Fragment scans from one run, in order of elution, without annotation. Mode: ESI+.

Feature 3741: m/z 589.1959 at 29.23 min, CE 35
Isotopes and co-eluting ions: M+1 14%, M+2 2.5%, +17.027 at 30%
297.1493:33 342.2576:38 356.2372:65 361.8322:50 374.3607:96 375.0452:54 413.2680:71 418.4611:50 425.1138:42 460.1494:46 471.0540:100 474.4764:54 493.9302:83 498.6592:47 500.2379:59 501.8297:47 521.8773:46 542.8570:34 551.3087:71 570.3368:34 571.7136:42

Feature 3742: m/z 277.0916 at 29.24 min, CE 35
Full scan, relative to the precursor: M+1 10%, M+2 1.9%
108.9886:2 127.0601:8 147.1577:4 148.1910:2 176.9722:13 196.0927:13 204.8440:6 213.9990:2 214.8319:2 216.2304:2 231.0263:24 233.0064:4 235.2000:100 241.1807:2 245.2334:2 246.1611:6 246.9832:2 248.9450:3 259.0424:26 260.0695:6 262.1916:3 268.1044:6

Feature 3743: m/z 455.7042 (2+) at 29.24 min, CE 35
207.1025:57 237.0994:10 277.0940:7 305.8964:20 334.0850:18 343.2517:22 356.3949:9 365.4291:16 409.0342:10 411.2314:100 412.1209:33 422.4520:10 425.2502:8 426.2523:12 438.3536:63 441.1155:10 463.8571:22 541.5195:21 552.6150:16 568.2332:17 581.5202:28 590.9706:10

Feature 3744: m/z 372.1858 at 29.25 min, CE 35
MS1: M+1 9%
115.0397:4 166.0959:6 191.8840:5 192.8279:6 222.9471:23 234.1769:4 240.1774:9 241.0104:5 258.8154:42 294.3201:6 295.0364:100 297.9981:3 322.1288:7 326.2361:8 327.1013:10 327.7555:5 342.2708:3 344.3190:4 354.1511:18 354.9017:52 356.1786:9 362.9113:8

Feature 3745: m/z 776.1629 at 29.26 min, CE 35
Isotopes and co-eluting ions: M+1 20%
310.0765:3 449.2756:2 503.1082:1 518.3302:2 526.3705:1 542.2476:1 554.1957:3 560.2789:8 570.0582:1 572.1158:36 578.2112:1 595.1478:1 629.3367:2 646.0524:6 647.1628:100 683.3234:3 701.1653:21 732.4012:1 758.1846:14

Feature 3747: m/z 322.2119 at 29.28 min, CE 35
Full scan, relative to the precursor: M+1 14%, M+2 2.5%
112.0558:2 129.1659:2 146.1706:4 147.1214:3 155.0557:8 156.0701:9 177.0124:8 178.0113:11 212.0348:3 234.0848:10 235.1271:27 236.1282:4 248.1299:9 249.1630:34 250.1373:6 252.2754:4 265.3212:2 266.2391:8 268.2012:98 305.2365:16 306.2205:100 307.2942:18

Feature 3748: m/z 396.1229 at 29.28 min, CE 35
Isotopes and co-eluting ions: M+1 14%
164.0692:1 181.0186:2 249.9893:13 267.0438:100 321.1338:7 378.1562:2

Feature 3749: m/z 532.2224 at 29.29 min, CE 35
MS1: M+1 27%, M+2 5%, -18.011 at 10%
232.8813:6 235.0206:9 253.1872:7 262.8024:7 298.9730:39 300.0180:10 304.9947:13 317.1533:10 320.2072:6 331.9829:9 334.6766:13 352.4325:73 353.0383:80 391.3656:13 399.2738:11 417.1910:9 444.7205:5 445.9112:11 459.4315:6 486.9896:9 488.3396:100 515.3914:9

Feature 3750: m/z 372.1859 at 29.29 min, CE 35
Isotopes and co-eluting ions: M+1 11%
119.1362:3 120.0125:3 128.9867:5 166.0391:7 191.2057:3 210.2089:4 222.7995:14 240.9015:6 258.9009:32 284.2961:5 294.2043:9 294.9423:100 309.6882:6 325.1898:4 326.3753:12 327.2636:12 336.7568:4 354.1948:38 354.8975:51 356.0644:8 362.2832:9 363.3413:3

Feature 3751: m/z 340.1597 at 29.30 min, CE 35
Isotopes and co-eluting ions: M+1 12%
162.1925:8 181.1721:7 232.0871:6 238.8019:11 248.0103:24 258.3036:8 271.0897:6 275.6931:6 289.3495:19 293.6839:17 295.0385:15 299.2099:15 307.1643:11 308.3819:6 313.2887:7 318.0259:6 318.9189:7 321.3699:38 322.3314:100 323.1707:87 330.6826:29 331.3089:8

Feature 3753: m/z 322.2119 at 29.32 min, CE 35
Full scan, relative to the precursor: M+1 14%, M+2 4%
111.9930:2 129.1387:3 145.1193:1 146.1395:6 155.0352:15 157.0648:2 172.1884:2 177.0311:19 234.0940:35 248.1328:39 251.1385:4 265.1917:10 304.2587:13 305.1899:100

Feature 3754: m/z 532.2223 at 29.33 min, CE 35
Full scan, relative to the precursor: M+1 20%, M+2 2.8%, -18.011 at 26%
169.1224:10 285.0980:5 298.8856:9 308.2876:10 334.6521:64 335.3133:12 352.9286:100 376.2841:5 379.2496:14 388.8818:5 403.4492:8 444.4948:7 449.8699:7 459.4826:41 483.3942:16 488.2708:76 497.2082:6 514.4171:24

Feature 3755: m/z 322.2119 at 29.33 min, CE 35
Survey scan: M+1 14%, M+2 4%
112.0370:1 146.1035:3 147.1265:2 155.0920:5 156.0553:4 157.0667:1 158.0600:1 177.0961:5 178.0118:6 212.1209:3 234.1194:6 235.1512:15 236.1610:2 248.2075:5 249.1183:18 250.2242:3 252.3088:2 266.2544:5 268.1457:100 305.3387:9 306.2139:56 307.2231:8

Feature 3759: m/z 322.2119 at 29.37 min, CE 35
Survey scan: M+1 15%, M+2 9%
112.0452:3 129.1545:3 144.9823:1 146.0868:7 155.0250:14 157.1115:3 172.1292:2 177.0058:20 234.1230:39 248.1434:44 251.1584:6 265.1782:10 305.2416:100

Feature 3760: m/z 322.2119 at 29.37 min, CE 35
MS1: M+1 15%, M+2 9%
146.0748:2 155.0195:3 156.1192:3 177.0196:3 178.0816:4 212.0622:3 234.0850:5 235.1839:12 236.2270:1 248.1027:3 249.1346:14 250.2129:2 252.1747:2 266.2070:3 268.1314:100 305.3564:8 306.2227:37 307.2231:6

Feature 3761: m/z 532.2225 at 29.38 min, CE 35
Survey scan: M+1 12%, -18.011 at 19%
298.9996:11 321.6840:17 335.0659:19 352.3705:12 369.9264:7 380.2974:9 386.8545:13 443.4948:8 459.3811:100 460.7460:8 480.2247:9 488.2302:51 514.2720:50

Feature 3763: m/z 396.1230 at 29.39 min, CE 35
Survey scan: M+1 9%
163.9670:1 181.0034:1 249.9646:12 267.1210:100 321.0826:6 378.1736:3

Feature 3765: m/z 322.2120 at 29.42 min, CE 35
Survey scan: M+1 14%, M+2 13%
111.9665:3 129.1245:3 144.9227:1 146.1500:6 155.1131:14 157.1341:2 172.1197:2 176.9854:19 234.1209:37 248.1115:41 251.2077:7 265.1384:10 305.2038:100

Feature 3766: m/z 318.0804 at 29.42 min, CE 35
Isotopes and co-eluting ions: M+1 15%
106.8661:3 123.9165:100 126.9783:1 150.8370:1 155.0372:1 173.9266:1 195.1292:33 228.9269:2 240.9669:4 261.9424:2 272.0306:4 273.2407:4 288.0546:1 298.9741:3 300.0736:6 301.1256:1 308.7474:2 312.8189:2

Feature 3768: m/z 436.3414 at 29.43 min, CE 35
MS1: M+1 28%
149.1715:1 215.2754:1 221.0735:2 240.0492:1 279.2399:2 284.1639:1 289.3040:1 299.2357:2 305.3560:1 346.1886:4 384.3613:3 390.3740:17 391.1713:100 397.2129:3 401.2829:5 412.7376:2 418.0240:11 418.6551:2 419.3540:4

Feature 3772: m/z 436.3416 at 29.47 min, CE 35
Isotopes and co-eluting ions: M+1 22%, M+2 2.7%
140.1015:1 146.9599:3 148.9381:2 172.0117:1 256.8895:2 274.2488:2 289.1817:2 295.1069:2 296.3588:1 307.1275:1 316.9813:1 378.2266:1 387.7133:2 391.1921:100 399.2377:2 414.9114:3 418.1991:8 419.3047:3 420.2650:1 421.0330:3 426.8664:1 427.7907:6

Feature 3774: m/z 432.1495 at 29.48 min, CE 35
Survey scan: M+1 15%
138.0229:34 179.9359:10 181.0375:7 245.8398:9 246.9621:7 263.7945:6 270.0180:37 271.2213:9 282.1127:27 283.2323:10 284.1965:29 285.1279:10 295.0245:12 300.0694:69 301.1529:81 324.3428:23 325.2889:14 351.9644:7 387.2239:6 396.4694:8 414.2856:100 415.3876:43

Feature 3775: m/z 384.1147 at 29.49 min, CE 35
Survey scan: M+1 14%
222.2609:1 252.0312:100 366.2142:7 367.1255:9 375.0491:2

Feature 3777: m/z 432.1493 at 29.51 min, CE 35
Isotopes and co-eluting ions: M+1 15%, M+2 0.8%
138.0002:34 174.9915:2 180.0145:6 234.0450:2 241.0332:4 246.0175:8 252.1704:2 259.0351:2 264.1441:7 270.0957:27 277.0148:5 282.1821:18 284.1841:24 295.0896:17 300.1115:100 323.3170:24 324.1866:3 395.2440:4 396.2179:4 413.2592:55 414.2447:32 423.0039:3

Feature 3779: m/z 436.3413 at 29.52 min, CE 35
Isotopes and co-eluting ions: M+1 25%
181.1616:1 220.1035:1 222.9370:2 260.7844:5 274.2416:5 294.9472:1 313.1840:2 315.7975:2 317.0975:2 325.2411:1 346.2478:1 374.4018:1 391.2445:100 392.2069:1 400.4108:2 404.3347:4 418.2142:16 419.1461:3 427.1370:1

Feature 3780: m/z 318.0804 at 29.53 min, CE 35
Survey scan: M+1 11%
123.9128:100 127.0172:1 152.0075:1 174.1763:2 181.9088:2 188.0518:2 195.0601:31 212.1909:2 232.2069:1 241.0496:8 246.0185:2 249.2195:1 251.9080:3 255.2869:2 272.0239:3 273.0723:7 282.2817:2 287.2172:2 290.1824:3 300.1042:16 301.2728:1 309.3811:4

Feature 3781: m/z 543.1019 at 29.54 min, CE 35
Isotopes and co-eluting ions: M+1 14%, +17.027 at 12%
199.0837:3 321.2755:2 338.0621:17 355.8886:2 359.1663:3 362.1509:3 381.2192:6 396.2118:4 413.1112:100 419.1123:5 458.3831:2 477.8615:15 479.6523:4 481.2596:3 489.1570:2 495.7420:3 497.0315:3 498.9738:5 499.6015:6 507.7903:2 525.1915:75 526.0113:3

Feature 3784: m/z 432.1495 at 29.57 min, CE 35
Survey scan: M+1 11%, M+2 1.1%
138.0291:40 145.0586:6 180.0044:4 216.1577:4 241.1561:9 246.1289:11 259.2266:10 264.1375:12 270.0360:22 277.2064:5 282.1581:18 284.0775:22 295.0101:16 300.1401:100 323.3314:39 324.2995:5 387.3279:4 395.4503:9 396.3157:5 413.2871:85 414.2624:43 420.3235:4

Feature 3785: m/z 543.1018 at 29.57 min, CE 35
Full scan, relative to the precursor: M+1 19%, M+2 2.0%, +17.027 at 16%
167.0284:2 287.3173:2 338.0846:18 339.3082:2 346.9543:2 367.2540:3 380.0420:6 381.2495:3 403.7270:2 413.0692:100 413.9725:11 434.9697:6 440.3236:8 453.1813:2 478.0184:6 496.4469:3 499.4691:5 506.1494:3 511.8682:2 524.6101:13 525.2830:45 533.4688:2

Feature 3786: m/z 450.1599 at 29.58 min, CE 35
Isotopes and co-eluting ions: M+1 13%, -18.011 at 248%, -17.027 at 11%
149.9179:25 229.0682:35 245.9898:24 270.8868:39 277.0472:21 278.1368:14 288.2052:21 294.9190:85 301.1827:43 302.3364:14 303.2256:35 312.1260:25 317.9006:65 321.0157:57 333.3278:19 404.4368:19 414.3817:16 421.2925:19 431.4012:16 432.3140:100 433.2519:63 440.7124:14

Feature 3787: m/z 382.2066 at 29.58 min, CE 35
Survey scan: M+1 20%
120.9565:7 145.0385:14 156.9713:7 167.0589:100 219.0206:11 220.0697:66 278.2508:10 283.2730:7 301.1524:8 307.2774:8 308.6749:6 311.0495:26 317.0560:14 320.3301:6 328.9577:40 335.9814:19 337.3896:9 353.9869:12 361.0869:6 364.1580:50 373.1651:12 373.8615:8

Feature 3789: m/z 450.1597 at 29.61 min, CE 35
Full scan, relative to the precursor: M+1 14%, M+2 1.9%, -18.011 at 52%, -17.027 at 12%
149.9750:18 206.0823:26 234.9065:5 252.9490:16 294.7756:7 301.0806:41 312.3412:9 319.3098:60 320.2172:15 322.7625:7 359.1607:5 361.1862:12 404.3367:5 408.4600:7 415.1242:14 431.1451:18 432.3728:100

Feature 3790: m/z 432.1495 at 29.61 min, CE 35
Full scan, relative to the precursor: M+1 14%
137.9818:25 233.9750:9 240.9727:3 246.0519:5 252.2374:8 269.9872:13 277.2382:10 282.0028:6 284.2174:25 285.0355:5 295.1064:23 300.1243:97 323.2687:55 324.1270:13 343.3047:3 347.1327:3 348.9028:3 377.7965:4 387.0470:3 395.4758:7 413.2882:100 414.2052:59

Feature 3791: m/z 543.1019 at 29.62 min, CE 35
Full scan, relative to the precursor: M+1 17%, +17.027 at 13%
310.3111:5 320.8047:4 334.4017:4 338.0564:13 338.9877:4 381.1807:5 395.9940:9 413.0882:100 414.1666:13 422.3382:3 440.5222:7 451.8989:3 455.4548:3 458.2582:3 476.3528:4 478.3102:11 485.5362:7 492.2862:5 508.3875:4 524.2447:14 525.2171:58 534.6030:11

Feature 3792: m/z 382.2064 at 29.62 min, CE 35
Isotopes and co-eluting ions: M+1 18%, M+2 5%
167.1080:67 220.0338:61 263.2063:4 267.1519:5 271.1139:4 276.3453:4 293.8629:4 307.3583:5 308.0058:4 309.8387:4 310.9505:28 324.2312:4 326.0878:4 329.1680:9 336.3308:4 338.2250:8 338.8289:4 347.0010:26 352.0164:5 364.2199:100 365.0943:8 373.3731:18

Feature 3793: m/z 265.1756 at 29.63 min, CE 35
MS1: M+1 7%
97.9559:4 109.0939:3 110.8959:4 123.8956:3 145.9926:4 149.0515:9 155.1941:3 179.1871:2 187.0419:4 190.9871:28 204.0255:4 208.9208:3 219.0232:5 220.1011:92 221.2045:10 222.1380:5 225.1445:3 229.0282:59 237.1976:6 247.1056:100 248.2254:4 256.0932:4

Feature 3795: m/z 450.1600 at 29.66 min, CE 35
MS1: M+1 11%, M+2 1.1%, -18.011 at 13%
138.9978:25 150.0190:20 187.0612:20 200.1134:20 241.1504:21 258.0592:19 258.9283:94 270.7764:29 276.7409:12 279.3016:12 294.9300:35 300.9506:50 303.2079:16 312.2567:13 318.1900:55 321.2083:28 375.0941:16 404.2059:26 406.4149:29 431.2477:17 432.3498:100 441.2898:65

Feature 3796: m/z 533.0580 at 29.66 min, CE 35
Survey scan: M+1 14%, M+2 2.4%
299.2747:1 316.9943:2 319.1154:1 335.0847:3 349.0263:11 352.8847:5 355.1375:13 371.2282:1 401.1289:6 403.4086:1 450.9294:5 457.0366:15 469.0110:2 486.9855:100 488.2602:1 502.3762:1 515.0872:3

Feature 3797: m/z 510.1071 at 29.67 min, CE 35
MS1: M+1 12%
145.0119:4 172.9613:76 262.0807:100 303.9754:4 328.2805:2 352.1279:4 377.1757:3 381.1964:2 387.2172:1 420.2744:1 424.0873:3 430.5270:1 435.9288:2 438.2532:1 456.2222:8 464.2766:1 474.2244:22 492.1983:48 496.5097:1

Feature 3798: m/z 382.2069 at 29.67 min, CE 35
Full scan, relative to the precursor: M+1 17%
116.0763:5 138.9030:4 167.0442:63 176.9971:11 183.8327:4 184.8853:6 191.0790:5 202.9707:4 218.9545:32 219.9857:59 231.2535:5 235.2500:3 251.2283:5 311.1918:23 328.1248:5 329.4092:22 336.2785:8 346.3400:46 347.2289:28 363.4129:9 364.2384:100 365.2197:4

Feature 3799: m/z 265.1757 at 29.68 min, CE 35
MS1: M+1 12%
90.9125:2 115.0746:2 121.9656:4 122.9506:2 132.1241:2 162.8746:2 182.1219:3 189.1126:2 191.0780:16 194.1289:4 209.0501:7 216.2671:3 220.1440:64 220.9037:9 221.9874:6 223.8125:8 229.0859:35 236.0609:4 236.8811:12 242.2350:6 247.0533:100 249.2939:11

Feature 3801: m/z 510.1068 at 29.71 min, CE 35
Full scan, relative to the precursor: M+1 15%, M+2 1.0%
144.9612:4 172.9140:79 245.2072:2 262.0561:100 304.2147:4 352.0551:6 380.6873:1 381.3107:2 419.4103:1 424.2152:3 427.8005:1 456.1176:4 474.0947:24 492.1701:41 501.0165:1

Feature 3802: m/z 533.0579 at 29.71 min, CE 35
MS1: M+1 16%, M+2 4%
248.8671:1 317.1489:2 325.1546:1 349.0402:10 352.8557:2 355.1069:16 371.3098:2 401.0110:6 425.3483:1 451.0565:4 457.0146:20 469.0883:4 487.0107:100 488.2697:1 502.9564:1 514.5312:1 515.2250:2

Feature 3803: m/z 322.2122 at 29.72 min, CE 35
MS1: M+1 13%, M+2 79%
212.1311:2 235.2570:2 249.1974:1 268.1113:100 306.2372:6 307.2523:1

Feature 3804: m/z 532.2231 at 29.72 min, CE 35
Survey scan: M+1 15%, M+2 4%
257.1717:11 298.6835:34 299.3122:24 318.3010:11 353.0995:25 353.9899:19 365.7069:12 394.4137:12 400.2298:10 408.9122:23 432.7051:16 456.0557:31 459.2518:31 467.2718:15 470.0559:14 485.8898:100 487.0005:13 488.3010:23 496.3339:56 502.0463:13 514.0038:22 522.6781:17

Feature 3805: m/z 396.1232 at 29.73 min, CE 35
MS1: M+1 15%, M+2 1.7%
217.9009:1 250.0712:16 267.0421:100 321.1649:7 378.1184:2

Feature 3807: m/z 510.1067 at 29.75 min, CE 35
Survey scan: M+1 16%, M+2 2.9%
145.0135:2 172.9207:86 262.0429:100 304.0828:5 352.2299:4 354.1968:2 377.4216:2 381.4017:2 410.2486:3 424.1894:5 456.1854:7 474.2083:26 492.1894:55

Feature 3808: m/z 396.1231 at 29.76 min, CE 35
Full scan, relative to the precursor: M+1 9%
218.0640:1 249.9835:14 267.0381:100 321.2106:8 378.1230:2

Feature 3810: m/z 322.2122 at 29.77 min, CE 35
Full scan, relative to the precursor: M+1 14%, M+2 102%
111.9886:1 129.0430:2 146.1069:4 155.0911:8 176.9753:10 198.9410:1 234.1595:41 248.1925:28 251.1683:14 265.2639:5 304.2410:14 305.2128:100

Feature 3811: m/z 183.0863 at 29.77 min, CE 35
68.9037:4 98.9002:3 104.9230:1 110.9770:3 128.9495:13 137.0071:1 146.9282:63 155.0711:1 164.9632:100

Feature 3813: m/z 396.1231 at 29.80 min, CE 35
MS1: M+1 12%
218.0049:2 250.0792:13 267.0901:100 321.1726:7 377.9559:3

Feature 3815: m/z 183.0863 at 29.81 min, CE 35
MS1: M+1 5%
68.9030:3 98.9196:3 104.9154:1 110.9369:4 128.9707:11 141.8776:25 146.9297:64 164.9106:100

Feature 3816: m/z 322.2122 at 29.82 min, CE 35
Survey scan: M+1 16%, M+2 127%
112.0737:1 129.1323:2 144.8819:1 146.1507:4 155.0963:12 172.1348:2 177.0895:10 234.1862:38 248.1773:25 251.0968:20 265.1597:7 276.0696:2 304.1897:14 305.2359:100

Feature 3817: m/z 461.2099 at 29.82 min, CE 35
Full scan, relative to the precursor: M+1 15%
214.0156:5 234.9685:6 238.8273:5 242.0870:100 253.0555:4 265.0691:4 287.1408:5 310.1622:9 314.1818:14 315.0623:5 327.1746:5 331.1447:18 359.2886:5 363.1181:4 380.2141:4 416.9905:10 418.7780:4 425.0882:8 439.8696:17 442.4182:17 443.2559:54 444.2054:9

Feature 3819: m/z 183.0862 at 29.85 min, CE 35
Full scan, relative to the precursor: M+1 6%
68.9150:4 86.9599:1 98.9599:3 104.9426:1 110.9877:3 128.9557:10 141.9238:26 147.0047:60 154.9540:1 165.0179:100

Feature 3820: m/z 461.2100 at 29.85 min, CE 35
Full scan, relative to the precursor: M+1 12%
148.0038:5 192.8349:3 234.1055:3 242.0605:100 242.9373:2 253.2506:5 280.9153:4 299.2058:13 331.0433:4 332.0672:4 355.0605:3 372.2817:3 379.0376:4 420.3915:4 421.6714:8 425.3435:13 440.3704:3 443.2545:53 444.2850:8

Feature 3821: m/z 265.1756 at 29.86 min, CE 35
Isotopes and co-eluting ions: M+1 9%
95.0736:5 127.0806:3 139.0555:3 148.9226:6 166.9069:3 176.9744:8 187.0846:2 190.9871:11 195.0894:2 204.7938:7 209.1028:16 219.9969:100 220.9033:10 221.7709:3 224.0428:8 229.0804:14 237.0032:2 247.0470:80 248.0418:7 249.0371:10 250.1029:3 251.2316:9

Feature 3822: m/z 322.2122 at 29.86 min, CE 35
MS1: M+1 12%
112.0220:1 129.1203:2 146.0343:4 155.0221:7 157.0271:3 172.0623:2 177.0755:13 234.1194:40 248.1733:26 251.1482:19 265.1017:5 276.2184:2 299.2581:1 304.2020:18 305.1809:100

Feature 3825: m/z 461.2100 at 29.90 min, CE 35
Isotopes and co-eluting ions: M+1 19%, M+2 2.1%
159.1128:3 217.2199:3 224.1118:3 242.1328:100 249.2486:2 281.2037:4 290.2338:2 309.9793:4 314.3638:8 331.3915:11 372.1555:3 386.1177:3 399.3558:3 413.4349:3 415.1405:3 423.6924:3 425.2623:6 431.4207:4 443.3175:64 452.2910:9

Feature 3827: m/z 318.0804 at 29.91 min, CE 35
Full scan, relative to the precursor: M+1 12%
98.9170:1 106.9451:2 123.9621:100 144.8645:2 185.9830:3 195.1347:38 233.0266:1 240.9866:12 245.9986:2 247.9769:2 252.0983:2 257.1497:2 258.1721:2 272.2122:4 277.1143:3 290.3356:2 295.7495:2 299.2258:7 300.2088:10 301.0405:2 307.8917:1 309.2738:2

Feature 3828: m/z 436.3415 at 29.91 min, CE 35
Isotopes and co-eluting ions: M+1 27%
149.1402:2 274.3336:7 275.1835:7 278.8843:2 287.1935:1 303.1898:5 305.9429:2 325.1301:2 328.1807:4 364.1907:2 372.0255:2 374.0795:2 378.0990:2 391.2155:100 400.1764:2 402.9758:3 404.1616:19 410.9464:1 413.0040:2 414.3582:1 415.2379:2 418.1207:27

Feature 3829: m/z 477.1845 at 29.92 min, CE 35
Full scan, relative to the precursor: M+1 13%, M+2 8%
137.0595:3 207.1392:4 229.1564:4 258.0937:49 296.9879:5 315.1287:4 320.1799:3 321.0742:3 337.2609:3 347.1892:38 353.9157:6 372.2093:3 379.3588:5 388.1075:32 390.2219:3 411.3023:21 415.0589:12 419.1692:5 423.3240:4 432.9872:3 441.3718:9 459.2993:100

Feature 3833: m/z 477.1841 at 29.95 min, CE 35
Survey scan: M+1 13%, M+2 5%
258.0594:37 275.8411:4 304.2277:4 329.2538:6 337.2735:4 345.3154:4 347.1461:57 348.0280:7 359.9413:4 361.4250:3 385.3240:2 388.0690:25 397.1913:3 399.0937:2 411.1982:6 415.2287:7 429.2738:3 432.3977:3 441.3572:8 459.1985:100 460.1526:9 467.4575:4

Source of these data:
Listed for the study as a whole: Petroselinum crispum, blank sample
Acquired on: LTQ-FT (Thermo Fisher Scientific)
Sample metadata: tissue: root; cultivar: Paramount; organism: Petroselinum crispum; treatment: cultivation shelf grown, 34S labeled
Project: LC-MS analysis of parsley
Accession: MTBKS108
